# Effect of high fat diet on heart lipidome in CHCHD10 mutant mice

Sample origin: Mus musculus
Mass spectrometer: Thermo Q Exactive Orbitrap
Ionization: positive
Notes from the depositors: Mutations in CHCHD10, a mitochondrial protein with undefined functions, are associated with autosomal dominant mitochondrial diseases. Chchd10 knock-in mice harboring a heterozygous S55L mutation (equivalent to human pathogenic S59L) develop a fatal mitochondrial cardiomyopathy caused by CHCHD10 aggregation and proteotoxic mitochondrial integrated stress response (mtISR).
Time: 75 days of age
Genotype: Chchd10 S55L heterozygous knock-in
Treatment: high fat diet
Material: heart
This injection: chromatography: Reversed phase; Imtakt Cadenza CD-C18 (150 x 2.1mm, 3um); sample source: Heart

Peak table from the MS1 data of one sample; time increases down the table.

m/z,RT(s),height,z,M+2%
871.736,1380,1.7e6,1,-
774.661,1380,1.1e6,1,-
269.226,1380,8.0e5,-,-
948.857,1380,8.0e5,-,-
845.721,1380,7.5e5,-,-
1187.750,1380,7.0e5,1,-
832.701,1380,6.6e5,-,-
922.837,1380,5.5e5,-,-
791.687,1380,5.1e5,-,-
1000.889,1380,5.0e5,-,-
846.757,1380,4.8e5,-,-
774.273,1380,3.1e5,-,-
809.491,1381,3.3e6,1,-
907.777,1381,1.4e6,-,-
722.664,1381,1.1e6,-,-
880.758,1381,1.0e6,-,-
636.555,1381,7.1e5,-,-
636.702,1381,5.1e5,-,-
914.725,1382,7.7e5,-,-
980.805,1382,7.5e5,-,-
763.602,1383,4.8e6,1,19
812.718,1383,4.6e6,-,-
915.783,1383,3.2e6,-,-
387.253,1383,2.2e6,1,-
946.842,1383,1.6e6,-,-
696.650,1383,1.2e6,1,-
319.190,1383,1.2e6,-,-
532.411,1383,1.1e6,-,-
273.257,1383,8.8e5,-,-
333.206,1383,3.7e5,-,-
423.289,1383,3.6e5,-,-
659.503,1384,5.7e6,1,8
523.378,1384,5.5e6,1,-
777.618,1384,4.0e6,1,24
699.535,1384,3.3e6,-,-
575.409,1384,3.3e6,1,-
373.237,1384,3.1e6,1,-
507.347,1384,2.9e6,1,-
685.520,1384,2.5e6,1,-
727.566,1384,2.5e6,1,-
700.538,1384,2.5e6,-,-
563.410,1384,2.1e6,1,-
495.347,1384,2.0e6,-,-
549.394,1384,2.0e6,1,-
259.242,1384,1.8e6,-,-
657.488,1384,1.8e6,-,-
589.425,1384,1.5e6,1,-
521.363,1384,1.5e6,1,-
824.663,1384,1.5e6,-,-
585.540,1384,1.4e6,-,-
341.320,1384,1.4e6,-,-
381.351,1384,1.1e6,-,-
381.242,1384,1.1e6,-,-
537.392,1384,1.0e6,-,-
339.305,1384,5.9e5,-,-
449.414,1384,5.3e5,-,-
299.273,1384,4.7e5,-,-
345.206,1384,4.6e5,-,-
493.331,1384,4.1e5,-,-
441.300,1386,5.5e6,1,-
591.441,1386,5.4e6,1,-
739.567,1386,3.2e6,1,-
1142.367,1386,3.0e6,1,91
331.190,1386,2.9e6,1,-
833.585,1386,2.8e6,1,-
327.304,1386,2.4e6,1,-
599.553,1386,2.4e6,1,-
838.667,1386,2.3e6,-,-
617.456,1386,2.2e6,1,-
545.508,1386,2.1e6,1,-
631.472,1386,2.1e6,1,-
463.430,1386,1.8e6,-,-
481.331,1386,1.8e6,-,-
409.383,1386,1.6e6,1,-
427.284,1386,1.6e6,-,-
823.658,1386,1.5e6,-,-
974.873,1386,1.3e6,-,-
465.446,1386,1.3e6,1,-
453.300,1386,1.3e6,-,-
643.472,1386,1.3e6,-,-
313.289,1386,1.1e6,-,-
263.127,1386,1.0e6,-,-
285.257,1386,9.6e5,-,-
353.320,1386,9.5e5,-,-
950.734,1386,8.8e5,-,-
781.613,1386,8.4e5,-,-
367.336,1386,8.3e5,-,-
475.430,1386,5.0e5,-,-
407.367,1386,4.0e5,-,-
527.372,1386,3.8e5,-,-
795.552,1387,3.1e6,1,-
395.367,1387,1.6e6,-,-
477.445,1387,1.3e6,1,-
439.284,1387,1.3e6,1,-
543.492,1387,9.1e5,-,-
737.057,1387,7.5e5,-,-
355.336,1387,7.4e5,-,-
751.561,1387,3.9e5,-,-
828.684,1388,5.2e6,1,23
838.693,1388,1.6e6,-,-
